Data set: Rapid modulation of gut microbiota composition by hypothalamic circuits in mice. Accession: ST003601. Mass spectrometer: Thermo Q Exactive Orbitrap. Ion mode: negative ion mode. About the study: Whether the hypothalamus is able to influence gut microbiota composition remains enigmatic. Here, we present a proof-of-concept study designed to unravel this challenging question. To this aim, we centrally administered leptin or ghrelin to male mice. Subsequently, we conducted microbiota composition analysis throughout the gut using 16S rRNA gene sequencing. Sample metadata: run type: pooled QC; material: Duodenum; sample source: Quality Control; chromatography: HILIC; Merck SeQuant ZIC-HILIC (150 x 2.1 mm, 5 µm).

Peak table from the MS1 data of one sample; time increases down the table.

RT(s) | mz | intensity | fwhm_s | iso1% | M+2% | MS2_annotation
458 | 301.023 | 2.0e6 | 13 | - | - |
458 | 91.001 | 1.0e6 | 52 | - | - |
458 | 236.005 | 1.0e6 | 36 | 9 | - |
458 | 126.988 | 9.8e5 | 13 | - | - |
458 | 305.012 | 9.7e5 | 23 | 9 | - |
461 | 91.004 | 1.6e8 | 23 | 0 | - |
461 | 476.278 | 3.0e6 | 13 | - | - | LPE 18:2, C23H44NO7P [M-H]-
461 | 229.156 | 1.1e6 | 19 | - | - |
461 | 134.866 | 1.0e6 | 36 | - | - |
464 | 173.010 | 2.7e6 | 62 | 8 | 24 |
464 | 132.869 | 1.8e6 | 23 | - | - |
467 | 175.026 | 4.3e8 | 16 | 7 | 1 | C6H7O6-
467 | 351.057 | 5.1e7 | 10 | 13 | - | C12H15O12-
467 | 480.309 | 1.9e7 | 13 | 22 | 4 |
467 | 478.294 | 3.9e6 | 13 | 22 | - |
467 | 115.005 | 2.9e6 | 16 | 5 | - |
467 | 309.046 | 1.9e6 | 19 | 11 | - |
467 | 143.000 | 1.3e6 | 46 | 5 | - |
467 | 367.052 | 1.0e6 | 13 | 8 | - |
467 | 599.320 | 1.0e6 | 10 | - | - |
467 | 174.018 | 8.6e5 | 10 | - | - |
471 | 238.021 | 1.3e7 | 19 | 6 | 2 |
471 | 452.278 | 1.1e7 | 10 | 23 | - | LPE 16:0, C21H44NO7P [M-H]-
471 | 289.017 | 3.0e6 | 13 | 11 | - |
471 | 175.034 | 2.4e6 | 16 | - | - |
471 | 117.021 | 2.2e6 | 39 | 5 | - |
471 | 219.015 | 1.9e6 | 56 | 8 | - |
471 | 628.312 | 1.8e6 | 13 | - | - |
471 | 175.032 | 1.1e6 | 19 | - | - |
471 | 302.968 | 9.1e5 | 16 | - | - |
471 | 571.289 | 8.0e5 | 10 | 29 | - |
471 | 175.036 | 7.7e5 | 16 | - | - |
471 | 266.088 | 7.5e5 | 23 | - | - | C9H16NO8-
474 | 211.002 | 3.8e6 | 19 | 7 | 35 |
474 | 93.009 | 1.5e6 | 19 | - | - |
477 | 91.004 | 1.6e8 | 13 | - | - |
477 | 231.932 | 1.1e6 | 13 | - | - |
477 | 215.033 | 8.3e5 | 10 | - | - |
480 | 301.024 | 8.3e6 | 10 | - | - |
480 | 80.965 | 4.3e6 | 13 | - | - |
480 | 288.619 | 3.1e6 | 13 | 24 | - |
480 | 242.052 | 7.5e5 | 10 | - | - |
484 | 124.993 | 1.6e7 | 14 | - | - |
487 | 382.101 | 1.3e6 | 14 | 14 | - | C14H16N5O8-
487 | 854.595 | 1.0e6 | 14 | 45 | 16 |
491 | 826.562 | 4.5e6 | 14 | 50 | 26 |
494 | 179.057 | 1.5e6 | 17 | 7 | - |
497 | 300.193 | 2.5e6 | 10 | 13 | - |
497 | 830.593 | 1.7e6 | 17 | 53 | 15 | PC 36:2, C44H84NO8P [M+HCOO]-
497 | 225.062 | 1.4e6 | 17 | 6 | - |
501 | 164.073 | 5.1e6 | 13 | 8 | - |
501 | 802.563 | 4.2e6 | 17 | 46 | 16 |
504 | 91.004 | 1.4e8 | 23 | - | - |
507 | 157.038 | 1.7e7 | 13 | - | - |
507 | 89.025 | 4.1e6 | 30 | - | - |
507 | 295.609 | 8.1e5 | 19 | - | - |
510 | 194.104 | 5.0e7 | 16 | 7 | 1 |
510 | 182.989 | 2.7e7 | 49 | - | - |
510 | 228.994 | 1.8e7 | 49 | - | - |
510 | 330.203 | 1.3e6 | 29 | 16 | - |
513 | 91.004 | 1.5e8 | 13 | 2 | - |
513 | 130.089 | 4.3e6 | 9 | 6 | - |
513 | 286.177 | 2.5e6 | 13 | 12 | - |
513 | 266.088 | 2.1e6 | 13 | - | - |
513 | 371.230 | 1.9e6 | 9 | 14 | - |
513 | 225.062 | 1.5e6 | 13 | - | - |
513 | 179.057 | 1.2e6 | 13 | - | - |
513 | 209.067 | 9.7e5 | 13 | - | - |
513 | 357.214 | 8.4e5 | 13 | 12 | - |
513 | 220.083 | 7.9e5 | 13 | - | - |
513 | 318.149 | 7.4e5 | 13 | - | - |
517 | 112.987 | 7.1e6 | 49 | 2 | 1 |
517 | 61.988 | 4.6e6 | 13 | - | - |
517 | 231.932 | 1.9e6 | 13 | - | - |
517 | 364.188 | 1.9e6 | 10 | - | - |
517 | 105.020 | 1.7e6 | 16 | - | - |
517 | 126.937 | 1.3e6 | 26 | - | - |
520 | 91.004 | 1.5e8 | 23 | 2 | - |
520 | 201.125 | 5.2e6 | 10 | 9 | - |
520 | 283.078 | 1.7e6 | 16 | - | - |
520 | 288.619 | 1.4e6 | 16 | 26 | - |
526 | 167.022 | 3.9e7 | 13 | 5 | - |
526 | 747.567 | 6.5e6 | 13 | 46 | 12 |
526 | 80.975 | 2.9e6 | 10 | - | - |
526 | 202.998 | 1.6e6 | 10 | - | - |
526 | 366.180 | 7.5e5 | 13 | 16 | 26 |
526 | 437.217 | 7.4e5 | 20 | 25 | 34 |
530 | 737.538 | 1.9e6 | 13 | 43 | 35 |
530 | 91.001 | 1.3e6 | 45 | - | - |
533 | 217.049 | 1.7e7 | 10 | 6 | 33 |
533 | 175.026 | 5.9e6 | 29 | 6 | 1 | C6H7O6-
533 | 414.236 | 4.2e6 | 10 | - | - | C18H32N5O6-
533 | 226.997 | 2.4e6 | 29 | 8 | - |
533 | 450.212 | 2.4e6 | 10 | - | - | C18H33ClN5O6-
533 | 235.109 | 1.4e6 | 10 | 12 | - |
533 | 578.302 | 8.7e5 | 10 | - | - |
533 | 181.073 | 8.4e5 | 10 | - | - |
536 | 256.059 | 3.4e7 | 13 | 8 | 31 |
536 | 554.303 | 5.4e6 | 10 | 27 | 26 |
536 | 564.331 | 3.4e6 | 10 | 29 | - | LPC 18:2, C26H50NO7P [M+HCOO]-
